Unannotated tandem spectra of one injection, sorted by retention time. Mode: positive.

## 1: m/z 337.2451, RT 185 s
115.1055[5], 143.0748[32], 189.0358[90], 190.0730[7], 193.0683[4], 203.0374[5], 205.0720[100], 206.0642[16], 221.0711[17], 231.0536[23], 249.0584[28], 250.0976[4], 267.0736[94], 268.0844[4]

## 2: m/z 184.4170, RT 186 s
107.0990[6], 109.1322[5], 123.0893[5], 128.0708[26], 142.1124[100], 147.1217[8], 149.0462[7], 165.0647[17], 166.0691[7]

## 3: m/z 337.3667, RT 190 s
143.0641[32], 189.0281[83], 190.0000[5], 203.1103[5], 205.1176[100], 206.0988[18], 221.0896[16], 231.0815[34], 232.0397[7], 249.0529[34], 250.0667[9], 267.0770[95], 268.0627[15]

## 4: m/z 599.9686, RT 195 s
383.0648[5], 419.1138[4], 420.0492[100], 421.0503[21], 555.0091[18], 555.3827[7], 555.8828[19]

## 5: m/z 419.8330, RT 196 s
236.0294[7], 237.0061[8], 253.9500[7], 254.9355[6], 310.0099[6], 318.9825[12], 338.0468[4], 340.0069[32], 340.9819[8], 364.0782[5], 366.0417[100], 367.0598[23], 373.9458[8], 383.0589[56], 384.0388[20], 396.4251[4], 401.0210[19], 402.0482[9]

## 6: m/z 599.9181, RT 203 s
382.0162[16], 383.0518[12], 398.0448[9], 400.0391[13], 401.1325[8], 417.0538[11], 419.0849[15], 420.0534[100], 421.1002[18], 536.0383[9], 552.7147[11], 553.5082[14], 553.8725[28], 554.4579[11], 554.9616[24], 555.2443[12], 555.7024[20], 555.9296[8]

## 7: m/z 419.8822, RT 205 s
236.0194[92], 236.9812[24], 254.9931[21], 316.0515[20], 339.9738[26], 346.0010[45], 356.0135[19], 366.1034[32], 373.0957[20], 375.0541[66], 377.0266[22], 383.1148[100], 384.0702[23], 386.9324[19], 388.9081[20], 400.0396[96], 401.1473[76], 402.0617[65]

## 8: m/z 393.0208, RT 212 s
149.0217[11], 216.0588[40], 268.1672[13], 279.1656[6], 300.0635[100], 301.0599[21], 317.0499[6], 333.1008[10], 343.0159[11], 345.1375[6], 349.0703[7], 356.9724[7], 361.0937[32], 366.0760[6], 373.0991[17], 374.0281[8], 375.0519[53], 376.0244[9]

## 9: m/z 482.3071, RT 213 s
300.9749[20], 304.0880[25], 329.9961[18], 347.0510[20], 408.1090[20], 418.0363[59], 419.1303[56], 420.2359[22], 421.1476[21], 436.1126[21], 437.0060[26], 447.0209[21], 463.0797[94], 464.0385[100], 464.2540[20], 465.0394[81], 466.1148[55], 466.9958[27]

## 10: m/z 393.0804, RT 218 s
149.0850[47], 216.0602[21], 232.9992[20], 260.1585[21], 268.2580[35], 279.1742[26], 300.0652[54], 305.1807[27], 319.0623[34], 331.0214[20], 356.0541[26], 357.7818[22], 360.9419[43], 362.0431[26], 373.0634[34], 374.1283[83], 375.0877[100], 375.9834[20]

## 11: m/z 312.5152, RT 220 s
145.0689[78], 146.0459[14], 175.0222[4], 176.0512[4], 177.0476[100], 178.0739[16], 188.0109[67], 189.0893[11], 267.0410[5], 292.9633[5], 293.2059[5], 295.1543[10]

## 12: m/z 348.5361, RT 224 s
146.0925[4], 165.0821[9], 166.0798[6], 192.1195[19], 220.0797[5], 284.1906[39], 285.1414[7], 302.1318[5], 312.1315[23], 313.1334[7], 330.1586[100], 331.1566[17], 332.1130[37]

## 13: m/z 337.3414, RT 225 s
143.0354[22], 189.0291[76], 190.0160[5], 205.0634[94], 206.0797[11], 221.0885[14], 231.0488[29], 231.9957[4], 249.0628[31], 250.0651[4], 267.0751[100], 268.0648[12], 319.0144[6], 320.1164[4]

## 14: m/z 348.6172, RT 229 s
165.1174[8], 166.1337[5], 167.1142[9], 192.1055[20], 193.0562[5], 220.0233[7], 284.1647[34], 285.0986[5], 287.0647[11], 294.0801[5], 301.1094[5], 302.0862[6], 304.1948[6], 312.0876[24], 313.1010[6], 330.1318[100], 331.1339[18], 332.1681[28]

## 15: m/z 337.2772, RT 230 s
115.0481[6], 143.0238[21], 189.0215[72], 205.0656[100], 206.0990[9], 221.0947[11], 231.0819[23], 249.0538[32], 267.0651[65], 318.0564[5], 319.1108[6]

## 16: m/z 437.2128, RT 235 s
185.0549[18], 233.1010[8], 236.0545[8], 275.0385[100], 276.0301[11], 335.2402[4], 417.1279[6], 419.0701[8], 420.0292[7], 421.1024[6]

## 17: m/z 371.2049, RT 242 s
135.0326[18], 147.0523[7], 161.0217[16], 163.1092[6], 164.9986[8], 177.0707[12], 217.0462[17], 269.0474[6], 297.0278[19], 299.1611[12], 307.0997[29], 325.0451[42], 326.0494[15], 327.0280[12], 343.0500[100], 344.0319[11], 353.0378[16], 353.9792[6]

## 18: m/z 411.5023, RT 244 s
161.0983[16], 162.0835[6], 190.0562[6], 204.0448[13], 228.9622[7], 343.0734[6], 351.0447[6], 353.0874[11], 365.1648[6], 366.1004[11], 371.0695[42], 372.0342[9], 373.9728[15], 375.0639[9], 391.9897[26], 393.0360[56], 394.0714[100], 395.0570[34]

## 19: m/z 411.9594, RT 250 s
161.0911[13], 203.0755[4], 204.0899[12], 343.0524[15], 353.0776[6], 366.1353[7], 371.0771[51], 372.0746[9], 393.0774[80], 394.0930[100], 395.1043[24]

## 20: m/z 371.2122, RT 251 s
135.0918[15], 147.0690[9], 161.0669[14], 163.0868[8], 165.0463[9], 177.0625[10], 195.0331[5], 217.0152[7], 279.0425[5], 297.0614[12], 299.1213[16], 307.0766[10], 325.0639[43], 326.0674[6], 327.0570[6], 343.0725[100], 344.0462[12], 353.0406[9]

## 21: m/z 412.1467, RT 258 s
161.1052[15], 163.0614[5], 189.9906[7], 204.0440[12], 283.1859[7], 339.0728[7], 343.0566[8], 349.0816[8], 350.0205[7], 365.0399[7], 366.0959[6], 367.0253[5], 371.0729[48], 372.0773[9], 393.0409[79], 394.0668[100], 395.0775[35], 396.0293[6]

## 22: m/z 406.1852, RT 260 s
161.0542[5], 205.0547[9], 223.0594[100], 224.0779[12], 225.0882[28], 371.0446[86], 372.0371[19], 373.0575[7], 386.1142[12], 387.1027[58], 388.0611[16], 389.0342[12]

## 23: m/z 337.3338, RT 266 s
115.1562[8], 143.0510[28], 157.1346[4], 189.0392[80], 193.1382[5], 205.0815[100], 206.0899[7], 221.0621[16], 223.0461[4], 231.0552[31], 249.0447[38], 267.0587[99], 290.0395[11], 318.0706[8], 319.0967[7]

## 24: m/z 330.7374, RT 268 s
120.0966[26], 125.1556[12], 165.1058[65], 166.0556[27], 181.0880[5], 183.1168[100], 284.1334[36], 285.1379[11], 286.1493[34], 288.1267[6], 295.1266[8], 306.8987[16], 307.3215[12], 307.8645[6], 311.0976[7], 312.1012[9], 313.1165[10], 314.1577[6]

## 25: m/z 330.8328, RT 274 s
120.1072[42], 149.0868[5], 165.0808[100], 166.1117[37], 167.0613[6], 181.0898[15], 183.1494[18], 258.1307[8], 284.1545[75], 285.1340[19], 286.1187[18], 288.0912[5], 311.0145[6], 312.0341[5], 313.0754[7], 314.1747[9]

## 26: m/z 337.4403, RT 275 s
109.1173[7], 143.0424[13], 189.0127[50], 201.0435[100], 202.0146[8], 205.0810[66], 206.1364[7], 221.0570[16], 229.0022[13], 231.0994[15], 249.0521[25], 267.0248[58], 268.1338[6], 281.0591[5], 282.0953[5], 309.1024[8], 319.0300[11], 320.0748[7]

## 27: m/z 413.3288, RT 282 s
186.0623[11], 187.0662[12], 204.9989[9], 212.9933[9], 231.0051[29], 311.0527[9], 349.1029[8], 351.0826[42], 355.0891[60], 356.0779[14], 367.0757[24], 368.0351[10], 369.1064[20], 372.0877[41], 377.0589[18], 395.0584[100], 396.1230[36], 397.1633[8]

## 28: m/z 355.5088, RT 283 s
135.0820[20], 146.0789[14], 147.1346[32], 153.0744[11], 161.0921[28], 172.9847[10], 175.0502[12], 201.0176[15], 203.0409[20], 229.0100[41], 281.0164[21], 293.1145[11], 309.0853[33], 311.0605[44], 319.1174[11], 327.1300[12], 337.0215[100], 338.0647[9]

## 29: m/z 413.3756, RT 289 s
221.0784[13], 231.0353[18], 249.0780[12], 301.0669[16], 343.0384[21], 351.0402[31], 366.0649[20], 367.0462[18], 367.8969[12], 369.0761[38], 371.0647[24], 372.0831[60], 377.0801[23], 386.0495[16], 394.0776[61], 395.0506[100], 396.0694[58], 397.1256[49]

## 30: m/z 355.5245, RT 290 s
147.1016[18], 174.9696[8], 229.0500[12], 247.0048[8], 269.0374[13], 281.0264[8], 295.0598[9], 307.9113[9], 311.0837[17], 319.1549[10], 321.1492[8], 327.0432[14], 328.2361[8], 331.0825[10], 336.0541[26], 336.8010[8], 337.1037[100], 338.1522[23]

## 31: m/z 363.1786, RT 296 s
181.1021[63], 205.0749[61], 249.0438[14], 282.8055[13], 290.2643[16], 294.0482[16], 309.3658[13], 312.3344[13], 316.0705[15], 317.0875[15], 319.2312[13], 322.0563[19], 326.1458[25], 327.1541[13], 343.2553[13], 344.1184[100], 345.1138[26], 346.1278[48]

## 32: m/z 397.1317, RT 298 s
274.0721[21], 284.0213[26], 298.9872[29], 310.1571[28], 333.1348[20], 336.9989[31], 338.9484[31], 341.9935[45], 352.0131[52], 359.1086[20], 361.2366[24], 369.0212[26], 377.2063[100], 378.1723[72], 379.1272[98], 380.1421[66], 381.1100[45], 387.7794[44]

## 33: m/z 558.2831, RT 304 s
412.0439[5], 443.1324[4], 451.9772[4], 470.0646[100], 471.0869[33], 472.0139[5], 482.0533[6], 496.0948[13], 497.1237[5], 514.0196[37], 515.0821[22], 516.0988[4], 540.0110[16], 541.0106[11]

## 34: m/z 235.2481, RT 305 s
131.1085[18], 149.1154[10], 158.9718[11], 163.1924[41], 165.0469[40], 165.8968[11], 173.1765[15], 175.0842[23], 179.0904[12], 188.9811[17], 189.1689[9], 190.0373[33], 191.0618[100], 193.0648[64], 194.0401[20], 207.0218[63], 217.0413[80], 220.0145[61]

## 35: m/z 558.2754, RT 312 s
470.0514[100], 471.0816[51], 472.0758[13], 486.1505[9], 495.9614[11], 497.1089[14], 511.0442[8], 513.0981[7], 514.0801[49], 515.0803[18], 521.1225[14], 522.0963[16], 523.0808[11], 524.1600[8], 539.1067[39], 540.1255[59], 541.0827[48], 542.1332[20]

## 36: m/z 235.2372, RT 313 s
145.1182[14], 149.0455[10], 153.1831[12], 155.0814[13], 157.0868[16], 159.0647[18], 163.0600[22], 165.0799[20], 173.1357[29], 175.0442[44], 177.1356[21], 189.1390[28], 191.0842[63], 193.0634[38], 199.1705[23], 207.0349[41], 217.0990[100], 220.0211[31]

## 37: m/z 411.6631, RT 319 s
163.0499[4], 203.0500[9], 204.0365[14], 229.0116[4], 349.0269[16], 350.1612[9], 365.0951[7], 367.0312[8], 393.0659[20], 394.0807[100], 395.0657[32]

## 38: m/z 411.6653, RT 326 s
203.0320[5], 204.0570[12], 217.0370[10], 218.0347[9], 229.0809[14], 287.0568[6], 321.0210[9], 322.1072[4], 349.0789[40], 350.1254[10], 365.0813[22], 366.0756[10], 367.0534[12], 393.0548[43], 394.1020[100], 395.0608[22]

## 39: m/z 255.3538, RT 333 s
124.1313[100], 155.1155[81], 175.1468[61], 210.0535[16], 213.0532[23], 227.1777[23], 235.0556[20]

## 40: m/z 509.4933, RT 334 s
154.1436[10], 312.9597[11], 332.0021[8], 356.2646[100], 357.2804[19], 429.9915[14], 448.0698[8], 452.4629[8], 462.1717[8], 467.9709[13], 473.0694[10], 478.3080[27], 479.3634[25], 490.0911[17], 491.0685[15], 492.0686[16], 492.8793[9], 493.2135[9]

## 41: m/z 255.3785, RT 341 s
102.1201[10], 123.1343[100], 124.0216[9], 133.0843[10], 142.1156[5], 145.9908[9], 147.9905[7], 155.0843[5], 161.8074[18], 185.0799[11], 210.0667[7], 217.2411[5], 218.0668[5], 219.1483[6], 228.2734[9], 236.1193[17], 237.0641[30], 239.1157[6]

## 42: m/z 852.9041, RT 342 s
398.3537[41], 399.3443[17], 706.4060[85], 707.4156[100], 708.3851[45]

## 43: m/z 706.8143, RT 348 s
380.3226[10], 381.3032[5], 398.3327[70], 399.3206[37], 400.3668[11], 437.1617[4], 470.1290[5], 505.2107[6], 506.1665[36], 507.1598[8], 560.3378[100], 561.3149[59], 562.3312[14]

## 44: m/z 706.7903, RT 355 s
395.0449[11], 398.3127[81], 399.3296[66], 454.1806[67], 455.1672[21], 505.1683[18], 506.1797[44], 507.1825[35], 522.9793[11], 560.3959[100], 561.2951[62], 562.4384[30], 687.0440[14], 687.5751[12], 688.2239[22], 688.8179[14], 689.1173[37], 690.1042[32]

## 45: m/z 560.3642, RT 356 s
337.0850[15], 359.1980[17], 380.3567[21], 398.3078[57], 427.1314[17], 447.0608[18], 502.1225[20], 515.0500[18], 524.1404[27], 529.1309[16], 531.2686[66], 532.2994[22], 532.9578[20], 541.0930[60], 542.1866[53], 543.0218[100], 543.9249[17], 544.1893[25]

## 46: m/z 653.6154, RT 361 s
366.1490[4], 368.0921[43], 369.0582[9], 410.1395[9], 436.0988[6], 452.1317[35], 453.1549[13], 454.1078[100], 455.1185[18]

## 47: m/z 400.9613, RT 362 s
137.1587[100], 138.1274[10], 155.1383[12], 165.1436[12], 180.9676[5], 183.1227[75], 184.1926[12], 200.2443[5], 201.1201[36], 202.1467[5], 208.0143[7], 327.0829[6], 342.9944[10], 382.9814[6], 383.2361[4]

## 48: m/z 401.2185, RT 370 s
183.0295[43], 201.0790[70], 201.9181[18], 249.0812[14], 255.1154[14], 301.1018[14], 317.1105[19], 342.0261[16], 343.0585[15], 355.1111[32], 356.1948[100], 364.1547[12], 365.1163[14], 370.2773[12], 381.0204[11], 382.0302[18], 383.1015[66], 384.1695[27]

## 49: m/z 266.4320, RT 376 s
143.0692[53], 149.0972[28], 185.2112[17], 189.0414[88], 192.2073[36], 195.0529[25], 202.9281[17], 204.0218[24], 209.1469[22], 221.0787[35], 223.0579[18], 226.0527[18], 243.9911[20], 247.1185[38], 248.0654[100], 249.0224[60], 249.8413[27], 256.1157[19]

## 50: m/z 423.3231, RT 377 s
265.1563[8], 335.1776[19], 347.1702[6], 349.2714[8], 363.2127[5], 364.1879[4], 365.2143[11], 377.2335[9], 387.2242[22], 388.1491[4], 395.2516[7], 403.2338[7], 404.1977[14], 405.2372[100], 406.2521[22]

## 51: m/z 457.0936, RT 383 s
215.1572[8], 281.1651[12], 293.1934[9], 299.1269[8], 351.1813[13], 363.1616[16], 381.2293[9], 401.1967[9], 403.2358[21], 409.2188[10], 419.2511[24], 420.2265[9], 421.2095[48], 422.2915[14], 437.2088[73], 438.3050[30], 439.2273[100], 440.2398[28]

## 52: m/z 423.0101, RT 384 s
237.0476[6], 283.1103[8], 309.1653[9], 319.1095[7], 335.1784[9], 347.2380[6], 351.2399[6], 353.1458[6], 363.2016[13], 365.2344[8], 377.2270[7], 385.1924[8], 387.2217[10], 393.2705[11], 403.2289[76], 404.2260[29], 405.2278[100], 406.3730[16]

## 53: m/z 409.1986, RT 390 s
201.0068[23], 205.0703[47], 215.0762[23], 217.0377[100], 233.0003[29], 249.1330[21], 283.2307[24], 284.9675[29], 337.1409[22], 339.0248[61], 347.0629[35], 363.9409[22], 365.0176[85], 381.1013[30], 389.1982[77], 390.3196[38], 391.0495[97], 392.0299[23]

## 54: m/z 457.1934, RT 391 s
263.1362[10], 281.1412[18], 283.1322[9], 307.1979[8], 311.2410[9], 363.1700[9], 375.2394[10], 381.2540[9], 403.2369[25], 409.2592[13], 419.2539[54], 420.2354[28], 421.2280[47], 422.2634[18], 437.2229[99], 438.2214[41], 439.2092[100], 440.2355[33]

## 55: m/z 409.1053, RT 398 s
215.0157[11], 247.0771[8], 267.1420[12], 277.1382[8], 279.1620[8], 283.1516[8], 295.1704[8], 319.1400[12], 333.2377[9], 349.2413[12], 350.1180[8], 363.0255[8], 365.0710[12], 371.1904[9], 389.2152[100], 390.2331[39], 391.1851[36], 392.0749[8]

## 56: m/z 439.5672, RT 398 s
225.0822[7], 279.1748[6], 311.1544[6], 335.1406[7], 351.1052[6], 353.1978[7], 369.2354[7], 375.2072[6], 385.1459[7], 387.3085[7], 403.2397[26], 404.2730[9], 405.2038[13], 411.2627[6], 420.2196[30], 421.2119[100], 422.2334[33], 423.2258[34]

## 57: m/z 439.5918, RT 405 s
283.1616[7], 309.1284[7], 317.1377[6], 325.1466[6], 335.1317[6], 340.1753[6], 347.1442[8], 351.1767[8], 353.1565[6], 381.2296[8], 393.2943[9], 403.2556[26], 404.2683[8], 405.2288[14], 420.1803[27], 421.2249[100], 422.2836[31], 423.2456[40]

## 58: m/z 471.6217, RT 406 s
225.1194[7], 237.0780[6], 245.0951[9], 263.1616[16], 279.1927[6], 289.1154[6], 291.1596[6], 293.1796[13], 417.2262[25], 419.2177[16], 434.1810[7], 435.2031[35], 436.1984[15], 437.2176[23], 452.2341[14], 453.2341[100], 454.2267[33], 455.2260[28]

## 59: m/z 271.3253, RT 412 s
107.0531[18], 110.9850[6], 114.1140[16], 126.1388[57], 175.0219[50], 177.1142[16], 189.0847[28], 208.1469[62], 211.1467[32], 223.9909[45], 227.7719[13], 233.1454[7], 236.1155[79], 237.9906[71], 251.3031[48], 253.1210[100], 254.3030[45]

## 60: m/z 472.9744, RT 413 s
435.1950[6], 437.2222[9], 453.2361[34], 454.2577[12], 455.2159[100], 456.2209[34]

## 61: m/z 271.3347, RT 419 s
125.9614[62], 135.0842[53], 138.9907[50], 143.0219[100], 153.1149[26], 198.1157[42], 200.9611[23], 217.1107[58], 223.0529[64], 227.1779[48], 228.1154[56], 228.9593[43], 234.1183[40], 236.0525[27], 243.9931[49], 247.7404[19], 253.1186[90], 254.1154[34]

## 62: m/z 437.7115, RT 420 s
279.1284[14], 291.1664[16], 297.1508[23], 303.0876[15], 309.1913[43], 325.1550[18], 333.1872[16], 335.2489[14], 337.1583[32], 349.1694[16], 361.2043[14], 365.1200[16], 393.1891[15], 401.2243[22], 403.2368[23], 419.1819[100], 420.2336[43], 421.2199[86]

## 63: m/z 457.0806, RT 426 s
243.0993[10], 263.1660[9], 265.1608[9], 271.1158[8], 279.1970[9], 281.1448[9], 291.0958[9], 311.2159[9], 401.2249[10], 403.2152[18], 409.2179[12], 419.2350[31], 421.2502[50], 422.2005[11], 437.2274[90], 438.2339[36], 439.2351[100], 440.2685[27]

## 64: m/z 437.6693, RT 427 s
257.1179[7], 281.1634[8], 309.1478[11], 331.2480[9], 335.1761[8], 349.1590[9], 377.2364[8], 379.1970[9], 391.2779[13], 393.2339[13], 401.1992[13], 402.2986[8], 403.2633[17], 407.2517[12], 418.1757[14], 419.2234[100], 420.2365[62], 421.2282[66]

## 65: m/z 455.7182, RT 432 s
189.1279[7], 263.1420[14], 281.1421[14], 283.1238[8], 297.0938[11], 339.1694[7], 351.1609[7], 385.3121[10], 401.2266[11], 403.2267[22], 409.1946[7], 419.2594[34], 420.1600[9], 421.2029[25], 436.2575[19], 437.2296[100], 438.2097[33], 439.2006[71]

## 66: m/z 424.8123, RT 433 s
215.1989[6], 223.2257[5], 229.1091[4], 283.1560[7], 295.1935[4], 323.1450[4], 335.1913[100], 336.1823[31], 337.2076[88], 338.1935[22], 353.1985[8], 365.1752[7], 387.2560[12], 389.1954[8], 405.2339[98], 406.2426[27], 407.2404[57], 408.2502[9]

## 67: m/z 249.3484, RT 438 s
109.1161[53], 119.1181[24], 121.1051[23], 133.1218[24], 135.0977[29], 137.1038[72], 138.1117[47], 139.1481[25], 145.1039[20], 159.1465[47], 161.0915[60], 175.1349[67], 185.1106[37], 189.0734[49], 193.0435[42], 203.1069[100], 207.0813[28], 231.1267[56]

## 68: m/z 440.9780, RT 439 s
283.1393[13], 287.0577[9], 295.1831[8], 313.2219[8], 335.1467[11], 353.1970[11], 363.1951[9], 385.1899[8], 391.2896[9], 393.2436[10], 403.2048[20], 405.2532[42], 406.2391[13], 409.2109[10], 421.2493[83], 422.2195[34], 423.2549[100], 424.2389[26]

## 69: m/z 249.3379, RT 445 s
109.1463[43], 121.1213[24], 137.0983[77], 138.0971[38], 143.0614[44], 145.1348[54], 147.0774[28], 159.1003[40], 161.1262[91], 163.1942[26], 175.1329[65], 185.1584[43], 189.0654[55], 193.0845[74], 203.1034[100], 207.0506[61], 213.0697[28], 231.0543[43]

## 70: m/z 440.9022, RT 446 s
263.0989[8], 265.1484[7], 283.1047[8], 299.1781[7], 309.1437[7], 327.1531[9], 363.2163[10], 383.1717[10], 387.2178[8], 393.2215[12], 403.2401[24], 404.2703[10], 405.2090[22], 411.2094[8], 421.2379[81], 422.2110[22], 423.2485[100], 424.2767[23]

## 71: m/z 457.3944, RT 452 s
263.1206[12], 281.1397[8], 291.1325[10], 305.1408[8], 311.1955[9], 323.1313[8], 363.2190[11], 385.1896[18], 403.2441[36], 404.1944[17], 420.2485[10], 421.2473[44], 422.2356[19], 437.2203[11], 438.2390[26], 439.2207[100], 440.2382[47], 441.2289[27]

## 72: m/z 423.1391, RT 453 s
227.1709[8], 231.1460[12], 281.1435[9], 283.1699[9], 285.1651[16], 291.1410[10], 307.1673[10], 335.1823[15], 337.1813[14], 347.1431[9], 363.1198[8], 365.2263[12], 387.2525[11], 393.2391[13], 403.2249[96], 404.1876[27], 405.2548[100], 406.2848[25]

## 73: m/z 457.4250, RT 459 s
221.1295[41], 235.0601[17], 245.1337[31], 263.1467[100], 264.1270[20], 285.1394[21], 291.1628[26], 293.1898[22], 303.1010[38], 305.1567[13], 315.2182[17], 321.1205[51], 385.2076[18], 403.2783[33], 421.2462[35], 439.2385[72], 440.2477[15], 441.2653[18]

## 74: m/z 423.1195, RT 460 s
281.1376[11], 309.1346[13], 325.1673[10], 333.1915[12], 335.1591[35], 337.1632[11], 339.1464[13], 351.1927[16], 353.1910[12], 363.2502[9], 365.2663[13], 385.2266[11], 387.2239[16], 403.2435[78], 404.1449[26], 405.2426[100], 406.2171[33], 407.2376[11]

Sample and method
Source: Fungi
Instrument: amaZon X
Preparation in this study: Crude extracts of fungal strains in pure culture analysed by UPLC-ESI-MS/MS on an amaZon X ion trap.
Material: crude extract of pure fungal culture
Method: UPLC-ESI-MS/MS, amaZon X
Setting: root endosphere isolate
Data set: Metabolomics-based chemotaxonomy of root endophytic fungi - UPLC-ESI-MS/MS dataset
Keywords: Endophytes, Fungi
